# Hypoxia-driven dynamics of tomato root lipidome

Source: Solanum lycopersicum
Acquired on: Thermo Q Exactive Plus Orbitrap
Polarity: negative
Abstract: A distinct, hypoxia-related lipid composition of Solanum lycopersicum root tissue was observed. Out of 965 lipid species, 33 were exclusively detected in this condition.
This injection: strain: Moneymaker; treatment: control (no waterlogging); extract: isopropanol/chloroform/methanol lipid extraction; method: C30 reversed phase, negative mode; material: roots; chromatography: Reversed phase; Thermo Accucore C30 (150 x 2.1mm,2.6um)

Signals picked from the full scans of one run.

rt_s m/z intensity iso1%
1115 112.980 1.9e5 -
1115 112.980 1.7e5 -
1115 158.989 9.6e4 -
1117 873.642 2.2e5 30
1117 113.024 2.2e5 -
1118 856.651 8.9e4 59
1118 113.925 6.4e5 -
1118 149.936 3.8e5 -
1118 158.968 8.9e4 -
1118 148.918 6.9e4 -
1121 144.916 7.7e4 -
1122 113.022 1.9e5 -
1123 142.928 5.7e5 -
1123 118.931 9.0e4 -
1123 144.979 6.8e4 -
1124 134.893 5.9e5 -
1124 115.916 9.5e4 -
1124 335.856 8.3e4 -
1127 784.586 2.8e5 53
1127 998.722 9.8e4 75
1127 144.917 8.0e4 -
1129 333.856 1.2e5 -
1129 158.967 1.1e5 -
1129 330.857 9.9e4 -
1129 332.855 7.4e4 -
1130 149.936 3.9e5 5
1130 112.980 1.8e5 -
1130 112.944 1.4e5 -
1131 113.023 2.0e5 -
1131 158.990 1.0e5 -
1132 113.987 6.3e5 -
1132 543.478 9.2e4 -
1133 113.925 6.0e5 -
1134 112.981 1.9e5 -
1134 112.980 1.7e5 -
1135 112.946 1.6e5 -
1136 158.990 9.7e4 -
1137 113.988 5.9e5 -
1137 112.946 1.4e5 -
1137 158.981 1.1e5 -
1137 294.950 7.8e4 -
1137 338.858 7.3e4 -
1138 142.928 6.2e5 -
1138 213.910 3.2e5 -
1138 274.896 1.6e5 -
1138 334.855 1.3e5 -
1138 115.960 8.5e4 -
1138 159.040 8.2e4 -
1138 144.979 7.5e4 -
1139 115.959 9.6e4 -
1141 336.856 1.8e5 -
1141 228.905 1.6e5 -
1141 115.923 1.0e5 -
1141 335.912 7.8e4 28
1142 115.915 1.0e5 -
1142 115.878 9.0e4 -
1142 214.909 1.0e5 -
1142 144.917 8.7e4 -
1143 160.917 3.9e5 -
1143 112.980 1.6e5 -
1143 144.927 7.3e4 -
1146 113.925 6.5e5 -
1146 112.980 1.8e5 -
1146 712.610 1.0e5 51
1146 134.920 1.3e5 -
1146 158.968 1.0e5 -
1147 158.990 9.8e4 -
1147 101.940 8.8e4 -
1149 826.588 1.3e5 54
1149 780.597 8.3e4 47
1152 134.921 1.4e5 -
1152 176.912 1.2e5 -
1153 112.980 1.8e5 -
1155 113.022 1.4e5 -
1155 782.524 1.3e5 64
1156 131.914 2.9e5 -
1156 543.478 1.2e5 49
1157 889.682 6.4e5 34
1157 127.039 6.7e4 -
1158 112.945 1.7e5 -
1158 157.050 6.8e4 -
1159 160.917 4.9e5 -
1159 134.921 1.9e5 -
1159 144.917 8.7e4 -
1159 161.917 6.7e4 -
1159 114.933 4.8e5 -
1159 101.932 4.3e5 -
1159 149.936 4.1e5 -
1159 130.928 2.8e5 -
1159 146.926 1.7e5 -
1159 112.981 1.7e5 -
1159 102.930 1.4e5 -
1159 144.917 9.4e4 -
1159 144.979 8.0e4 -
1159 128.927 8.0e4 -
1159 842.672 7.0e4 -
1160 112.980 1.9e5 -
1160 145.086 6.8e4 -
1162 160.973 6.0e5 -
1162 868.607 2.8e5 57
1162 118.935 1.7e5 -
1162 112.946 1.6e5 -
1162 220.877 1.5e5 -
1162 115.924 1.2e5 -
1162 158.909 1.1e5 -
1162 144.928 8.9e4 -
1162 144.866 8.0e4 -
1163 159.978 6.4e5 -
1163 134.893 5.7e5 -
1163 158.981 1.2e5 -
1163 160.990 9.4e4 -
1164 160.978 2.0e5 -
1164 113.023 1.9e5 -
1164 159.038 1.0e5 15
1164 115.959 9.5e4 -
1166 112.980 1.8e5 -
1166 879.635 1.8e5 59
1166 158.968 1.4e5 -
1167 158.911 8.7e4 -
1167 115.880 8.3e4 -
1168 159.040 8.5e4 -
1170 898.654 1.3e5 57
1171 134.893 6.1e5 -
1171 130.928 2.8e5 -
1171 826.587 1.9e5 66
1171 115.915 1.1e5 -
1172 100.924 3.0e5 -
1172 870.621 1.3e5 56
1172 158.968 1.1e5 -
1172 115.916 1.1e5 -
1172 129.054 9.4e4 -
1172 853.620 7.7e4 53
1173 159.038 9.3e4 -
1173 712.610 1.7e5 50
1173 780.597 1.3e5 47
1174 271.016 7.0e4 -
1175 134.893 4.9e5 -
1175 158.969 8.2e4 -
1177 158.990 1.1e5 -
1177 113.987 6.1e5 -
1178 134.894 2.1e5 -
1179 113.023 2.3e5 -
1179 231.931 2.3e5 -
1179 103.039 1.4e5 -
1181 146.922 1.0e5 -
1181 810.602 8.7e4 51
1182 112.980 1.8e5 -
1182 248.960 1.3e5 -
1183 112.945 2.0e5 -
1185 888.661 2.3e5 -
1187 112.946 1.9e5 -
1187 112.980 1.9e5 -
1187 527.447 1.3e5 -
1188 134.921 9.0e4 -
1188 115.915 6.8e4 -
1188 117.918 2.8e5 -
1188 158.989 1.1e5 -
1190 867.635 1.5e5 41
1190 115.959 9.2e4 -
1191 113.023 2.4e5 -
1191 128.927 8.6e4 -
1192 872.683 2.2e5 57
1192 158.990 1.1e5 -
1192 144.979 6.7e4 -
1193 115.940 6.8e4 -
1194 117.918 4.2e5 -
1194 112.945 1.7e5 -
1194 115.915 1.0e5 -
1194 115.879 1.0e5 -
1194 114.933 4.3e5 -
1194 131.914 2.5e5 12
1194 147.920 1.0e5 -
1194 334.855 9.6e4 -
1194 118.931 9.0e4 -
1194 333.856 8.8e4 -
1194 144.916 8.1e4 -
1194 176.912 7.1e4 -
1195 134.893 5.2e5 -
1195 130.928 2.6e5 -
1195 112.981 1.5e5 -
1195 274.896 1.4e5 -
1195 134.921 1.3e5 -
1195 798.602 7.8e4 54
1196 142.928 6.0e5 -
1197 160.917 4.1e5 -
1197 336.856 1.3e5 -
1198 115.915 9.1e4 -
1199 100.924 2.9e5 -
1199 113.023 1.9e5 -
1199 330.857 7.9e4 -
1200 902.694 3.5e5 59
1200 696.615 1.7e5 -
1200 113.024 2.0e5 -
1201 116.924 6.9e4 -
1202 764.602 1.4e5 55
1202 158.990 1.1e5 -
1202 697.618 8.8e4 26
1202 144.866 6.9e4 -
1202 101.923 1.2e5 -
1202 824.618 8.4e4 46
